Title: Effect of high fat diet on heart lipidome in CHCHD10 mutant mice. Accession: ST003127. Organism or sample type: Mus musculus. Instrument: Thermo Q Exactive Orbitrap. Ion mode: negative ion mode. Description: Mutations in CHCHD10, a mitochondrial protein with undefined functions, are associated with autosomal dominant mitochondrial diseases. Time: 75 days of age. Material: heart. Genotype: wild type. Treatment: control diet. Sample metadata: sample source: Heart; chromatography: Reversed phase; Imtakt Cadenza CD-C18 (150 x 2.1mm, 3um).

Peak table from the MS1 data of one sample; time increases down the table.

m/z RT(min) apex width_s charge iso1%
730.2569 5.87 7.5e4 8 - -
417.2109 5.87 6.8e4 18 1 31
1075.5776 5.87 6.5e4 6 - -
724.2399 5.87 6.4e4 7 - -
678.2440 5.87 6.1e4 7 - -
656.2527 5.89 1.3e5 8 1 36
462.3439 5.89 1.1e5 8 1 34
548.3366 5.89 6.3e4 8 - -
1089.6131 5.89 6.2e4 6 1 53
1021.6268 5.91 2.3e5 6 1 39
555.3478 5.91 8.7e4 6 1 32
480.3099 5.93 3.6e5 8 1 25
535.3045 5.93 3.6e5 7 1 32
530.3021 5.93 2.7e5 8 1 23
381.2319 5.93 2.5e5 7 1 19
592.3033 5.93 2.0e5 8 - -
558.3248 5.93 1.3e5 8 1 21
670.2895 5.93 1.1e5 8 - -
1035.6638 5.93 1.1e5 5 1 43
624.2933 5.93 1.0e5 8 - -
692.2800 5.93 7.2e4 7 - -
744.2942 5.93 6.7e4 8 - -
693.2969 5.93 5.6e4 9 - -
676.3061 5.95 2.4e5 8 1 36
598.2891 5.95 1.0e5 7 1 21
660.2903 5.95 8.3e4 9 1 37
738.2772 5.95 7.7e4 7 - -
473.2828 5.97 3.8e5 7 1 36
464.2784 5.97 1.1e5 8 1 24
623.1652 5.97 8.3e4 7 1 37
293.2125 5.97 6.4e4 8 - -
522.2858 5.99 4.1e5 8 1 28
489.2779 5.99 2.2e5 8 1 39
495.2668 5.99 1.9e5 8 1 30
274.1451 5.99 8.2e4 13 - -
459.2903 5.99 7.2e4 8 - -
633.3531 5.99 7.1e4 7 - -
573.2831 5.99 7.0e4 7 - -
281.2487 6.01 5.6e5 8 1 19
470.3489 6.01 2.9e5 8 1 27
538.3364 6.01 1.5e5 7 1 29
684.3501 6.01 1.3e5 7 1 34
425.2582 6.03 2.0e5 8 1 19
585.3045 6.03 1.6e5 8 1 27
409.2363 6.03 1.5e5 9 1 25
1047.6433 6.05 1.4e5 6 1 63
554.2885 6.05 9.2e4 8 1 32
787.2982 6.05 5.5e4 5 - -
556.3178 6.07 5.2e5 6 - -
702.3217 6.07 4.4e5 6 1 32
618.3184 6.07 3.8e5 7 - -
650.3079 6.07 2.4e5 7 - -
651.3256 6.07 2.3e5 6 - -
696.3053 6.07 2.0e5 7 1 42
686.3051 6.07 1.5e5 6 1 31
469.2837 6.07 1.5e5 7 - -
624.3069 6.07 1.5e5 5 - -
770.3088 6.07 1.4e5 5 1 31
764.2920 6.07 1.4e5 5 - -
718.2951 6.07 1.3e5 6 - -
712.2777 6.07 9.1e4 6 - -
714.2766 6.07 7.8e4 6 - -
488.3595 6.07 7.1e4 7 - -
711.2703 6.07 7.0e4 5 - -
780.2646 6.07 6.0e4 5 - -
832.2798 6.07 6.0e4 5 - -
506.3253 6.09 7.1e5 7 1 25
1087.6948 6.09 4.3e5 6 1 56
1155.6827 6.09 1.9e5 6 1 63
572.3844 6.09 8.8e4 7 - -
693.2952 6.09 6.4e4 3 1 47
1078.6703 6.11 1.7e5 7 1 86
1021.6257 6.11 1.0e5 6 - -
690.0053 6.11 5.6e4 26 - -
1129.6663 6.12 4.0e5 6 1 49
1465.9694 6.12 3.6e5 170 - -
1557.0108 6.12 3.3e5 7 1 87
677.3093 6.12 2.0e5 12 - -
689.2638 6.12 9.5e4 8 - -
1051.6506 6.12 9.4e4 10 - -
727.2640 6.12 9.0e4 9 - -
539.9992 6.14 2.1e5 8 - -
955.6161 6.14 1.5e5 7 - -
540.6530 6.14 1.4e5 9 - -
626.3094 6.14 1.3e5 13 - -
299.2590 6.14 1.2e5 15 - -
594.3078 6.14 1.1e5 12 - -
640.2565 6.14 1.1e5 6 - -
435.2516 6.14 9.3e4 10 - -
624.2915 6.16 5.9e5 9 - -
1171.6398 6.16 3.2e5 8 1 55
1547.9839 6.16 2.7e5 8 1 84
1598.9827 6.16 2.0e5 7 1 100
540.6664 6.16 1.8e5 8 - -
584.3207 6.16 1.2e5 7 - -
820.5164 6.16 1.1e5 8 - -
690.2569 6.16 5.9e4 9 - -
1052.6537 6.18 6.9e5 8 1 46
670.2885 6.18 5.1e5 10 1 33
1025.6349 6.18 3.5e5 8 1 49
1087.6346 6.18 3.1e5 8 1 65
1165.6209 6.18 2.9e5 6 1 45
1119.6261 6.18 2.9e5 8 1 103
598.2885 6.18 2.7e5 10 - -
523.3046 6.18 2.5e5 7 - -
688.2612 6.18 2.1e5 10 - -
686.2608 6.18 1.8e5 10 - -
1520.9656 6.18 1.4e5 6 1 69
255.2325 6.18 1.3e5 7 - -
1134.5809 6.18 1.1e5 7 1 82
834.5328 6.18 1.0e5 10 - -
654.3114 6.18 1.0e5 9 - -
681.4103 6.18 9.9e4 8 - -
625.3107 6.20 3.4e5 13 - -
593.3054 6.20 3.2e5 16 - -
693.9975 6.20 2.2e5 47 1 68
660.2898 6.20 2.1e5 10 - -
685.2551 6.20 1.9e5 10 - -
692.2803 6.20 1.9e5 9 - -
351.2208 6.20 1.7e5 6 - -
584.3574 6.20 1.5e5 8 - -
307.2639 6.20 1.2e5 7 - -
1233.6071 6.20 1.2e5 7 - -
1187.6126 6.20 1.1e5 7 1 111
1093.6215 6.20 1.1e5 8 - -
236.1051 6.20 1.0e5 13 - -
456.3110 6.20 9.3e4 3 - -
600.2868 6.20 8.0e4 8 - -
676.3057 6.22 5.8e5 12 - -
325.2747 6.22 1.8e5 10 - -
738.2768 6.22 1.6e5 13 - -
744.2941 6.22 1.2e5 14 - -
376.2524 6.22 7.4e4 7 - -
619.3403 6.22 7.2e4 10 - -
391.2258 6.22 6.0e4 10 - -
269.2122 6.24 5.7e5 8 1 19
1058.6948 6.24 1.0e5 6 - -
1136.7094 6.26 2.7e5 7 1 97
1085.7126 6.26 1.6e5 6 1 42
1153.6961 6.26 9.6e4 6 - -
1204.6959 6.26 7.9e4 7 - -
221.1545 6.26 6.9e4 55 - -
321.2103 6.26 6.2e4 7 - -
1101.7824 6.28 4.3e5 6 1 68
625.3617 6.28 3.3e5 8 1 29
657.3524 6.28 1.8e5 8 - -
1169.7705 6.28 1.6e5 6 - -
631.3492 6.28 1.1e5 8 - -
771.3377 6.28 1.0e5 5 - -
1152.6901 6.28 7.2e4 7 - -
1590.0666 6.28 7.0e4 6 - -
615.3504 6.28 5.6e4 9 - -
563.3619 6.30 4.7e5 9 1 27
484.3316 6.30 3.5e5 7 - -
497.2886 6.30 3.0e5 8 1 28
1162.7263 6.30 2.5e5 7 1 64
1006.6866 6.30 2.5e5 7 - -
709.3658 6.30 2.3e5 10 1 38
703.3500 6.30 2.0e5 6 - -
1013.7302 6.30 1.7e5 6 - -
658.3685 6.30 1.2e5 10 1 41
1093.7329 6.30 1.0e5 6 - -
288.2921 6.30 7.7e4 6 - -
589.3745 6.30 7.6e4 7 - -
1087.6943 6.32 6.5e5 7 1 59
479.2973 6.32 5.7e5 8 - -
702.3213 6.32 3.4e5 12 - -
521.2830 6.32 2.8e5 7 - -
650.3073 6.32 2.3e5 8 - -
599.2978 6.32 2.1e5 14 1 29
696.3041 6.32 1.7e5 9 1 52
640.3703 6.32 1.3e5 7 - -
1111.7278 6.32 1.2e5 6 1 59
523.2783 6.32 1.2e5 8 - -
686.3047 6.32 1.1e5 9 - -
999.6414 6.32 1.1e5 6 - -
770.3082 6.32 1.0e5 9 - -
1104.6852 6.32 9.9e4 6 - -
721.3221 6.32 9.7e4 7 - -
463.2834 6.32 9.0e4 6 - -
570.3160 6.32 8.5e4 6 - -
712.2760 6.32 8.0e4 7 - -
711.2718 6.32 7.8e4 8 - -
1079.6708 6.32 7.3e4 7 - -
1231.7187 6.32 6.0e4 7 - -
680.3254 6.32 6.0e4 8 - -
414.3223 6.32 5.7e4 14 - -
548.3015 6.34 5.9e5 8 1 29
556.3181 6.34 5.7e5 8 - -
980.6705 6.34 5.2e5 8 1 66
618.3183 6.34 3.7e5 10 - -
1155.6817 6.34 2.2e5 7 1 63
558.3150 6.34 1.7e5 6 1 44
651.3254 6.34 1.6e5 10 - -
1048.6566 6.34 1.3e5 9 1 71
610.3358 6.34 1.2e5 5 - -
764.2921 6.34 7.7e4 10 - -
714.2773 6.34 7.6e4 9 - -
609.3504 6.34 6.2e4 6 - -
599.3201 6.36 4.4e5 7 1 24
